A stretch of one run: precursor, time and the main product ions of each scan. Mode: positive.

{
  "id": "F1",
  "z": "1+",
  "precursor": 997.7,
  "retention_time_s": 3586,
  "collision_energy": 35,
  "peaks": [[952.8, 22.5], [951.9, 100.0], [950.8, 9.6], [893.9, 10.3]]
}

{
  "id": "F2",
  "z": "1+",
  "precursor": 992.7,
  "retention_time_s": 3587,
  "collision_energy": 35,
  "peaks": [[975.2, 100.0], [905.7, 76.9], [685.4, 54.4], [552.6, 55.4], [551.3, 31.3], [479.2, 63.8]]
}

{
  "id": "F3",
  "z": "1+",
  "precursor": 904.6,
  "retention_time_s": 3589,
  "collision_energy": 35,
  "peaks": [[818.9, 62.2], [817.5, 50.3], [769.6, 29.5], [768.7, 43.2], [612.5, 46.8], [594.9, 96.3], [491.5, 23.8], [463.5, 100.0], [331.3, 25.8], [315.3, 25.1]]
}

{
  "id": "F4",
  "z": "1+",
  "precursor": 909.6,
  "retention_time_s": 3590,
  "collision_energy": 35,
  "peaks": [[864.8, 22.0], [863.8, 100.0], [863.2, 6.9], [805.8, 16.7], [747.6, 4.9], [501.5, 4.4]]
}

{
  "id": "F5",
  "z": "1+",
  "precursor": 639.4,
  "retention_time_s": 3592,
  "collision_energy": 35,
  "peaks": [[621.0, 8.9], [554.6, 13.0], [553.6, 100.0], [513.4, 49.9], [419.4, 9.5], [384.0, 9.2], [375.1, 14.6], [287.2, 12.6], [271.3, 7.7], [215.0, 9.0]]
}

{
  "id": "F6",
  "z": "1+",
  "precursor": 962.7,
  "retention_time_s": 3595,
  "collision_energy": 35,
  "peaks": [[861.6, 25.0], [818.7, 28.1], [569.4, 79.6], [449.3, 100.0], [348.9, 60.3]]
}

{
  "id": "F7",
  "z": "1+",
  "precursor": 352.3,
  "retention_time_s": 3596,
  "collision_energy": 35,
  "peaks": [[329.2, 31.6], [328.6, 21.3], [311.2, 100.0], [127.0, 3.8]]
}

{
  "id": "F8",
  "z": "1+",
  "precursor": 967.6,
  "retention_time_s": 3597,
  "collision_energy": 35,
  "peaks": [[923.8, 3.5], [922.7, 16.1], [921.8, 100.0], [863.7, 4.6], [851.7, 5.6], [805.7, 3.3]]
}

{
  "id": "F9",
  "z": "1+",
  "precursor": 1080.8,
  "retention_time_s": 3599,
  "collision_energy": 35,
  "peaks": [[1063.8, 75.5], [1062.5, 87.5], [1024.1, 100.0], [993.8, 52.3], [785.4, 33.6], [754.3, 74.0], [617.6, 66.7], [581.7, 77.2], [522.2, 33.2], [465.1, 77.1]]
}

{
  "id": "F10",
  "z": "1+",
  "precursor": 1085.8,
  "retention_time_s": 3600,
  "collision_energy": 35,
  "peaks": [[1086.1, 100.0], [1024.7, 17.2], [968.7, 21.9], [952.5, 25.6], [894.6, 34.7], [851.7, 25.3], [778.7, 17.6], [759.6, 30.1], [737.9, 40.8], [677.5, 36.4]]
}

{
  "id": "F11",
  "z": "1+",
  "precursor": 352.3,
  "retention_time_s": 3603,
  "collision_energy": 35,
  "peaks": [[329.2, 39.3], [328.5, 15.3], [311.2, 100.0], [282.3, 3.1], [127.0, 5.7]]
}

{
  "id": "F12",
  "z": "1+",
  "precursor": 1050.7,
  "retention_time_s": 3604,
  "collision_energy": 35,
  "peaks": [[1033.1, 65.7], [1013.9, 25.8], [958.9, 32.1], [914.8, 38.7], [913.8, 31.2], [870.8, 38.7], [700.4, 39.3], [622.3, 42.7], [538.9, 39.5], [462.1, 100.0]]
}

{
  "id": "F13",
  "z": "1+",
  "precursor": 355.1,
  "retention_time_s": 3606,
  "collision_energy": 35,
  "peaks": [[339.2, 4.9], [337.3, 4.3], [313.2, 6.6], [285.0, 17.5], [267.0, 100.0]]
}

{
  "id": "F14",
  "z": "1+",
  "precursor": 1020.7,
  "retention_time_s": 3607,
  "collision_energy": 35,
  "peaks": [[984.6, 48.1], [971.7, 46.1], [957.1, 65.8], [927.3, 47.2], [777.2, 100.0], [757.1, 50.1], [748.5, 96.4], [641.6, 56.3], [435.3, 59.8], [407.8, 50.5]]
}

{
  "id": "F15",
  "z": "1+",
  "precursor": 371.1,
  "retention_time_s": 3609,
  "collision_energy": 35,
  "peaks": [[355.1, 100.0]]
}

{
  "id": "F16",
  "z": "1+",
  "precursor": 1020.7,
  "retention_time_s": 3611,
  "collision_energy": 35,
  "peaks": [[975.2, 43.6], [924.0, 43.4], [908.9, 47.8], [884.8, 100.0], [884.2, 50.0], [772.7, 52.0], [639.7, 63.8], [602.5, 45.1], [427.2, 47.8], [349.3, 37.2]]
}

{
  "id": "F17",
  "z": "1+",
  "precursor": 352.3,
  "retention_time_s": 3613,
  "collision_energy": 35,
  "peaks": [[329.2, 41.8], [328.5, 12.9], [311.2, 100.0], [282.1, 4.5], [127.1, 4.7]]
}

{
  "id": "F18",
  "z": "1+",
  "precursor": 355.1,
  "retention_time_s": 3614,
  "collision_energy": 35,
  "peaks": [[339.1, 5.6], [337.3, 6.0], [336.5, 3.7], [331.1, 3.4], [313.3, 4.8], [285.0, 15.8], [267.1, 100.0]]
}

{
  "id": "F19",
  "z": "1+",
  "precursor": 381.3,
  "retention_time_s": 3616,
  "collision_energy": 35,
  "peaks": [[365.8, 9.9], [363.2, 100.0], [362.3, 27.1], [353.2, 11.0], [338.4, 13.3], [337.3, 9.4], [335.1, 6.7], [319.1, 8.4], [309.3, 17.3], [281.0, 5.5]]
}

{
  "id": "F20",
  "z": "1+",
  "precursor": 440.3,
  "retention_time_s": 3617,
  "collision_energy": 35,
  "peaks": [[423.1, 95.6], [422.4, 100.0], [421.6, 27.9], [419.3, 5.5], [372.3, 11.8], [371.2, 26.3], [310.6, 28.5], [309.7, 12.6], [198.9, 36.2], [181.1, 5.0]]
}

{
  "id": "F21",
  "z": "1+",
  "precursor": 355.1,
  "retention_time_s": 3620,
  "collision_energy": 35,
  "peaks": [[339.2, 4.4], [337.4, 5.9], [313.3, 3.1], [285.0, 16.5], [267.0, 100.0]]
}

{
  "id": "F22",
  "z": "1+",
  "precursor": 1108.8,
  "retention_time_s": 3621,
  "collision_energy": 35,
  "peaks": [[1094.1, 32.6], [1090.9, 100.0], [1076.2, 39.3], [1066.2, 39.9], [988.9, 29.1], [930.5, 42.3], [769.1, 37.0], [665.6, 26.8], [600.5, 26.7], [551.4, 39.2]]
}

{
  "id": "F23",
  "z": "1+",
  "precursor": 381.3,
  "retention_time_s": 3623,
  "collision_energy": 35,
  "peaks": [[364.4, 8.5], [363.3, 100.0], [362.4, 31.5], [360.7, 8.8], [339.2, 10.6], [335.2, 12.5], [324.5, 9.3], [309.3, 9.7], [300.9, 8.5], [295.3, 11.3]]
}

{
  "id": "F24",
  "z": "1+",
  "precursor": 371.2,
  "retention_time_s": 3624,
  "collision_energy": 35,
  "peaks": [[355.2, 100.0]]
}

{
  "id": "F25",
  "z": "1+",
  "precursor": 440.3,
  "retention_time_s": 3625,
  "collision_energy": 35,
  "peaks": [[422.7, 100.0], [421.9, 12.1], [421.3, 19.9], [398.9, 14.6], [381.3, 17.9], [379.9, 20.2], [371.4, 10.1], [310.7, 18.4], [309.9, 11.8], [198.9, 18.9]]
}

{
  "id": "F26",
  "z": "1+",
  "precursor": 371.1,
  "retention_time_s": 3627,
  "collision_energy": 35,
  "peaks": [[355.1, 100.0]]
}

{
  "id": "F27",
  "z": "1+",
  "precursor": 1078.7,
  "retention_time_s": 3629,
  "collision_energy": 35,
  "peaks": [[1060.7, 100.0], [1055.2, 83.6], [1046.8, 81.1], [1026.5, 36.5], [1021.6, 46.5], [1019.0, 39.3], [978.1, 70.2], [972.7, 57.5], [922.2, 43.5], [681.4, 41.3]]
}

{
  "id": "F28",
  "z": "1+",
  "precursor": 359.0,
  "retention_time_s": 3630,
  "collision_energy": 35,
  "peaks": [[341.0, 100.0], [326.9, 7.0], [313.2, 28.4], [302.2, 6.6], [270.9, 16.0], [270.1, 41.9], [269.1, 20.6], [268.1, 16.3], [239.1, 17.0], [229.2, 5.9]]
}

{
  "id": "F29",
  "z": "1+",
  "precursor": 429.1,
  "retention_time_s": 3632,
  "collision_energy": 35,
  "peaks": [[411.2, 9.3], [410.2, 3.8], [385.4, 3.1], [383.4, 7.0], [382.3, 3.9], [369.1, 4.7], [358.5, 13.8], [341.1, 100.0], [318.9, 5.8]]
}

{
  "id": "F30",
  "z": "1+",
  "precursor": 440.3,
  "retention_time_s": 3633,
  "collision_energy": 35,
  "peaks": [[423.1, 39.2], [422.4, 100.0], [421.4, 36.4], [398.9, 31.3], [396.2, 14.6], [381.3, 81.8], [380.2, 16.6], [379.4, 10.5], [310.8, 13.4], [199.0, 15.8]]
}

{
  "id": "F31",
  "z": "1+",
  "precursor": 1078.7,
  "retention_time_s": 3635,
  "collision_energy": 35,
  "peaks": [[1061.6, 60.4], [1060.7, 63.4], [1039.8, 56.5], [1035.0, 62.9], [1033.6, 100.0], [1020.4, 65.1], [984.3, 56.2], [968.6, 87.7], [904.6, 55.7], [814.6, 81.1]]
}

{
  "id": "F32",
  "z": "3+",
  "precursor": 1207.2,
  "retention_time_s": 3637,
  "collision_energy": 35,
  "peaks": [[1554.8, 23.7], [1546.2, 60.4], [1491.0, 100.0], [1481.4, 20.1], [1447.9, 48.9], [1447.0, 50.6], [1361.6, 33.7], [1189.4, 31.2], [1096.5, 46.0], [860.1, 35.8]]
}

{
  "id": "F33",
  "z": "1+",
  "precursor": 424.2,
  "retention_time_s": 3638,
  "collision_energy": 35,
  "peaks": [[407.2, 8.2], [406.4, 5.7], [405.4, 8.8], [400.9, 4.7], [400.1, 4.5], [383.1, 32.7], [382.2, 18.3], [379.3, 4.3], [365.3, 100.0], [349.4, 3.9]]
}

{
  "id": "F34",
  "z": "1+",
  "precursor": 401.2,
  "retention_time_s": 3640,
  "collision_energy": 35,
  "peaks": [[386.2, 30.6], [385.0, 100.0], [383.1, 38.0], [381.2, 6.1], [360.1, 3.2], [359.3, 3.1], [357.3, 6.9], [356.7, 3.1], [354.8, 8.1], [327.2, 3.2]]
}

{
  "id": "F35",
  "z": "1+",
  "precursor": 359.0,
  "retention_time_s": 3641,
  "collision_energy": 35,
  "peaks": [[341.0, 100.0], [331.1, 4.1], [330.4, 6.3], [327.1, 8.6], [317.7, 5.2], [313.1, 9.5], [271.3, 4.1], [270.1, 23.2], [269.0, 10.4], [267.9, 8.8]]
}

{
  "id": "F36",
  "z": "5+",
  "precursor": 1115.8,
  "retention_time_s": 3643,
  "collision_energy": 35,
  "peaks": [[1285.7, 29.8], [1257.2, 44.4], [1229.7, 35.4], [1224.6, 34.9], [1200.2, 37.5], [1104.0, 64.6], [1103.2, 100.0], [1100.7, 34.3], [1099.8, 99.1], [1098.4, 48.7]]
}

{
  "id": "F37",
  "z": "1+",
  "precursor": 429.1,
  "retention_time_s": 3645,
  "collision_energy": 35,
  "peaks": [[411.2, 4.8], [410.3, 4.0], [358.7, 8.8], [358.1, 3.5], [341.1, 100.0], [319.0, 3.4]]
}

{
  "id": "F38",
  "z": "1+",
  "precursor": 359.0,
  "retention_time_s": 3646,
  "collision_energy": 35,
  "peaks": [[341.0, 100.0], [338.2, 4.2], [327.2, 8.7], [313.2, 6.6], [288.0, 5.0], [271.2, 10.5], [270.0, 19.2], [269.0, 17.1], [268.1, 6.8], [212.1, 4.2]]
}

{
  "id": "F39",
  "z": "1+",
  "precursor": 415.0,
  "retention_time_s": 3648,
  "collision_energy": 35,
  "peaks": [[399.2, 6.0], [397.1, 11.6], [396.1, 10.5], [369.3, 5.4], [344.9, 5.6], [327.0, 100.0]]
}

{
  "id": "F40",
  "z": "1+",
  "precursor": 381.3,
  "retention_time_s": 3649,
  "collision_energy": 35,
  "peaks": [[375.2, 22.9], [363.0, 100.0], [360.9, 24.2], [353.0, 19.8], [340.2, 32.7], [339.2, 29.3], [338.1, 20.3], [337.1, 26.1], [335.3, 16.1], [295.3, 20.5]]
}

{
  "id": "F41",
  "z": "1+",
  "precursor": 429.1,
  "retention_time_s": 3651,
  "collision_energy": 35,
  "peaks": [[411.2, 6.1], [410.3, 4.5], [358.5, 11.7], [341.0, 100.0], [318.9, 4.5]]
}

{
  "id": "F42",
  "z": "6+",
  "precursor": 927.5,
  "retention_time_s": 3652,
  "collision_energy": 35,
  "peaks": [[1201.4, 100.0], [1179.7, 91.9], [1129.7, 72.9], [957.7, 72.7], [911.2, 70.3], [909.3, 83.8], [904.6, 92.1], [903.8, 94.8], [780.2, 72.5], [758.6, 79.3]]
}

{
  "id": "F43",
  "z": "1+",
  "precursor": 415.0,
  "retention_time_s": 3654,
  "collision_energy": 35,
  "peaks": [[399.1, 4.5], [397.3, 10.0], [396.2, 9.2], [369.2, 4.3], [345.0, 9.4], [327.0, 100.0]]
}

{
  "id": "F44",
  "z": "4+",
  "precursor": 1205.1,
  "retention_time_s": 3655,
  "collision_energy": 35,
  "peaks": [[1536.3, 63.2], [1535.6, 82.1], [1531.2, 42.8], [1530.4, 39.1], [1517.1, 33.0], [1340.8, 28.2], [1187.8, 27.6], [1177.0, 38.0], [1148.2, 43.6], [1120.6, 100.0]]
}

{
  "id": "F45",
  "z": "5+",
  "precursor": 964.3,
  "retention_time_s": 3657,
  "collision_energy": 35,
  "peaks": [[1395.3, 64.6], [947.1, 85.2], [945.6, 100.0], [937.9, 63.0], [935.2, 58.3], [932.3, 66.1], [924.2, 68.8], [920.8, 73.4], [906.0, 52.3], [761.6, 59.6]]
}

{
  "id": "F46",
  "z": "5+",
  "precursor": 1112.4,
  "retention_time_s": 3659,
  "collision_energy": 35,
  "peaks": [[1343.6, 36.9], [1282.1, 52.0], [1253.6, 49.2], [1225.0, 100.0], [1201.8, 56.9], [1196.5, 57.0], [1171.5, 57.9], [1053.8, 37.9], [1053.1, 37.1], [959.4, 55.2]]
}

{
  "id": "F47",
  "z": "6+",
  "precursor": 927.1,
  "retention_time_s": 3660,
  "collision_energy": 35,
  "peaks": [[1201.3, 100.0], [1196.9, 59.1], [1157.7, 58.2], [1144.4, 46.7], [1138.4, 57.2], [1129.7, 54.4], [968.4, 58.0], [903.9, 83.3], [858.5, 62.4], [780.3, 46.2]]
}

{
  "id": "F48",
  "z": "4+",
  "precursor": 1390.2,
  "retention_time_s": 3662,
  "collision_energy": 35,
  "peaks": [[1632.8, 65.6], [1594.9, 80.0], [1594.2, 60.5], [1561.3, 70.2], [1480.7, 100.0], [1438.0, 98.9], [1437.4, 54.0], [1343.6, 65.5], [1316.1, 85.7], [1201.6, 70.5]]
}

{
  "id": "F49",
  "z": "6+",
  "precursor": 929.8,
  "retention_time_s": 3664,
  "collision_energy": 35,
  "peaks": [[1200.9, 59.0], [1182.2, 41.4], [1144.3, 49.8], [1138.5, 67.6], [1133.6, 58.2], [1016.6, 37.9], [960.9, 51.2], [907.2, 56.2], [858.5, 43.5], [758.5, 100.0]]
}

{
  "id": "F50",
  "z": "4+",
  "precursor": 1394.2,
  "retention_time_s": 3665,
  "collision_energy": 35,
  "peaks": [[1567.4, 26.3], [1566.5, 25.4], [1467.4, 22.5], [1445.9, 26.7], [1378.6, 69.7], [1377.6, 22.5], [1375.0, 24.2], [1374.4, 100.0], [1370.6, 27.4], [1343.9, 40.9]]
}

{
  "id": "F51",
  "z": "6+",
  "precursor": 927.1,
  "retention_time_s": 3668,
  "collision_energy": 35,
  "peaks": [[1201.4, 100.0], [1157.8, 37.2], [1144.6, 35.7], [1138.3, 29.4], [1129.6, 31.9], [1110.8, 37.6], [904.0, 49.3], [858.7, 39.1], [780.2, 39.1], [758.5, 36.0]]
}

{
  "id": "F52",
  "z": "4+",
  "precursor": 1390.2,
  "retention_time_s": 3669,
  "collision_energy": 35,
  "peaks": [[1633.1, 85.0], [1594.6, 94.9], [1561.4, 67.0], [1523.8, 71.1], [1481.3, 59.7], [1480.6, 71.5], [1437.9, 100.0], [1343.8, 59.8], [1201.6, 64.9], [951.5, 63.4]]
}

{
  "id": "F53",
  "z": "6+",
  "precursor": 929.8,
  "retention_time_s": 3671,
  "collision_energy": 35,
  "peaks": [[1205.2, 100.0], [1161.9, 88.2], [1144.3, 49.9], [1138.8, 51.5], [968.3, 47.9], [960.8, 99.9], [911.3, 51.9], [905.9, 62.6], [867.0, 50.4], [758.5, 80.9]]
}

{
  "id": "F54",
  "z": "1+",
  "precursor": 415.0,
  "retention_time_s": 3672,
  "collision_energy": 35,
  "peaks": [[399.0, 4.6], [397.2, 11.5], [396.2, 7.9], [344.9, 7.2], [344.2, 6.3], [327.0, 100.0]]
}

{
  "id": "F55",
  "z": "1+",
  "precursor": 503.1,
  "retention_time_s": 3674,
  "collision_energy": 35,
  "peaks": [[486.2, 3.6], [485.2, 8.6], [484.5, 11.2], [473.7, 3.2], [461.1, 5.3], [415.1, 32.9], [341.0, 9.2], [298.8, 8.0], [281.1, 100.0], [221.1, 6.9]]
}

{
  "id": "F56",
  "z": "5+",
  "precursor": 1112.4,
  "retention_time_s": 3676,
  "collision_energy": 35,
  "peaks": [[1437.9, 78.0], [1253.6, 63.8], [1225.5, 71.1], [1224.8, 91.4], [1201.9, 74.3], [1196.3, 89.1], [1171.7, 100.0], [1053.3, 94.1], [1045.9, 63.4], [959.0, 75.9]]
}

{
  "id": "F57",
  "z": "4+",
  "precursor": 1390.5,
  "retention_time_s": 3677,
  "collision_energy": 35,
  "peaks": [[1671.0, 63.2], [1594.5, 65.6], [1561.8, 73.0], [1524.2, 62.5], [1481.4, 91.7], [1480.5, 76.9], [1438.0, 100.0], [1343.8, 76.7], [1316.1, 73.8], [1202.0, 61.6]]
}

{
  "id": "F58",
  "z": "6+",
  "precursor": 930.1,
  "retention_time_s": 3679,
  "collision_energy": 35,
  "peaks": [[1205.3, 78.2], [1129.3, 42.2], [1110.5, 50.8], [918.5, 82.4], [914.6, 45.4], [912.5, 42.2], [911.4, 53.8], [907.6, 52.3], [858.6, 87.7], [758.6, 100.0]]
}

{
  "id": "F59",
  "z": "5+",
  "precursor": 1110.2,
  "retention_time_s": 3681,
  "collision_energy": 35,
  "peaks": [[1430.7, 64.7], [1429.3, 64.6], [1344.1, 76.5], [1266.5, 61.1], [1250.3, 71.4], [1246.8, 58.8], [1220.7, 83.2], [1202.0, 59.9], [1168.3, 100.0], [1050.0, 67.9]]
}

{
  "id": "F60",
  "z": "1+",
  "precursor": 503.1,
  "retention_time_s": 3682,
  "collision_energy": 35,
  "peaks": [[485.2, 11.3], [484.4, 7.8], [461.1, 3.3], [444.2, 3.2], [443.5, 4.3], [415.2, 27.4], [341.1, 12.1], [298.7, 8.2], [281.0, 100.0], [221.1, 6.5]]
}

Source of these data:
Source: Homo sapiens
Acquired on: Thermo LTQ XL
Preparation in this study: Sweat pooled, frozen, lyophilized; SDS-PAGE in 2 gels (175 ug peptides or 2 ug protein), slices excised, in-gel digested, reversed-phase nanoLC-MS/MS (Easy-Spray PepMap) on LTQ XL.
Fraction: gel slice H
Treatment: exercise on treadmill
Method: gel loaded with 2ug_Protein
Material: sweat
Run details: chromatography: Reversed phase; Easy-Spray PepMap 50µm x 150µm, 100Å, 2µm
Data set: The in-gel proteomic characterization of exercise-induced sweat - (part III)
Accession: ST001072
